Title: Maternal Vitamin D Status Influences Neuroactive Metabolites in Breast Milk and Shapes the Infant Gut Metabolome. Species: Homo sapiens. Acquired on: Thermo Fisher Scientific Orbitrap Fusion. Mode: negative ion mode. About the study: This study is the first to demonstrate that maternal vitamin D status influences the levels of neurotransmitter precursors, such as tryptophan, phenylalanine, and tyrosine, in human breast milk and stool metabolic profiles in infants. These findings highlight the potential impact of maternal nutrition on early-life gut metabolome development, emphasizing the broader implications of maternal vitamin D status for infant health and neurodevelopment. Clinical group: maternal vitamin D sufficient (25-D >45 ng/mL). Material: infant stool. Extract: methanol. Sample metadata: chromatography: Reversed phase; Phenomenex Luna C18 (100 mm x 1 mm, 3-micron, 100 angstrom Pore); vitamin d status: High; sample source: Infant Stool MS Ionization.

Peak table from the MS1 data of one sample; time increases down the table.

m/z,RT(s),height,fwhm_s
318.9706,1966,2.4e4,10
202.0708,1967,2.0e4,3
134.8946,1967,6.8e4,4
318.9906,1967,3.0e4,10
318.9686,1967,2.9e4,16
100.9335,1968,1.2e5,1
244.9854,1968,1.8e4,3
117.0192,1968,5.5e4,3
112.9855,1968,3.7e4,9
344.9786,1968,2.2e4,13
144.0666,1968,2.0e4,4
177.0405,1968,1.8e4,3
362.9824,1969,4.9e4,8
101.9337,1969,1.9e4,5
100.9335,1969,9.0e4,8
100.9335,1971,9.6e4,3
144.9234,1972,1.0e5,5
100.9335,1976,1.2e5,5
362.9825,1976,4.2e4,4
101.9337,1976,1.9e4,7
134.8946,1977,5.8e4,7
117.0192,1977,4.8e4,2
362.9557,1977,4.6e4,14
362.9586,1977,3.3e4,7
362.9826,1980,3.4e4,8
202.0716,1981,2.1e4,4
134.8946,1984,5.7e4,4
116.9284,1986,1.1e5,6
115.9206,1986,1.0e5,6
202.0845,1986,2.0e4,11
362.9831,1986,3.8e4,3
362.9584,1987,2.3e4,6
100.9335,1987,1.2e5,3
117.0192,1987,7.0e4,1
132.9234,1987,5.5e4,5
112.9855,1987,3.9e4,3
202.0712,1987,2.2e4,6
115.9207,1988,7.7e4,2
100.9335,1992,7.7e4,4
116.9286,1992,6.8e4,4
202.0715,1992,2.3e4,5
117.0192,1992,5.1e4,3
362.9828,1993,3.7e4,5
318.9908,1993,2.0e4,3
116.9284,1994,1.1e5,4
115.9206,1994,1.0e5,8
617.4816,1994,7.2e4,2
576.9556,1994,5.6e4,3
100.9335,1995,8.3e4,6
202.0714,1996,2.1e4,4
202.0844,1997,1.9e4,9
115.9206,1998,8.8e4,7
117.0192,1998,5.7e4,2
112.9855,1998,2.9e4,3
362.9829,1998,2.7e4,3
202.0712,1999,2.0e4,4
202.0845,2000,2.0e4,7
576.9556,2001,3.7e4,3
117.0192,2001,2.2e4,2
117.0191,2004,2.0e4,1
100.9335,2004,7.9e4,5
116.9284,2004,7.8e4,10
362.9556,2004,2.9e4,7
576.9557,2004,2.5e4,2
362.9827,2006,2.1e4,4
117.0192,2007,5.6e4,3
576.9556,2007,4.0e4,4
158.0823,2007,3.2e4,4
100.9335,2008,7.0e4,9
362.9557,2008,2.8e4,5
178.8430,2008,2.1e4,11
202.0706,2008,2.1e4,5
115.9206,2011,4.7e4,2
617.4816,2011,8.9e4,2
462.9631,2011,7.8e4,6
116.9284,2011,7.1e4,2
576.9556,2011,5.4e4,2
487.2370,2011,3.1e4,2
473.2825,2011,1.9e4,2
168.9894,2012,1.2e5,3
158.0823,2012,3.3e4,2
144.0666,2012,1.8e4,2
117.0192,2012,3.6e4,2
202.0713,2012,2.1e4,9
116.9284,2015,5.5e4,4
100.9335,2015,4.9e4,4
117.0192,2015,3.9e4,2
362.9558,2015,1.9e4,7
116.9284,2018,6.7e4,2
132.9234,2018,2.1e4,5
100.9335,2019,3.3e4,6
202.0843,2019,1.9e4,31
202.0711,2023,2.0e4,6
144.9234,2023,8.3e4,4
117.0192,2023,5.9e4,2
158.0823,2023,3.8e4,3
112.9855,2023,2.7e4,2
144.0665,2023,2.3e4,1
362.9558,2023,2.3e4,4
177.0405,2023,1.9e4,4
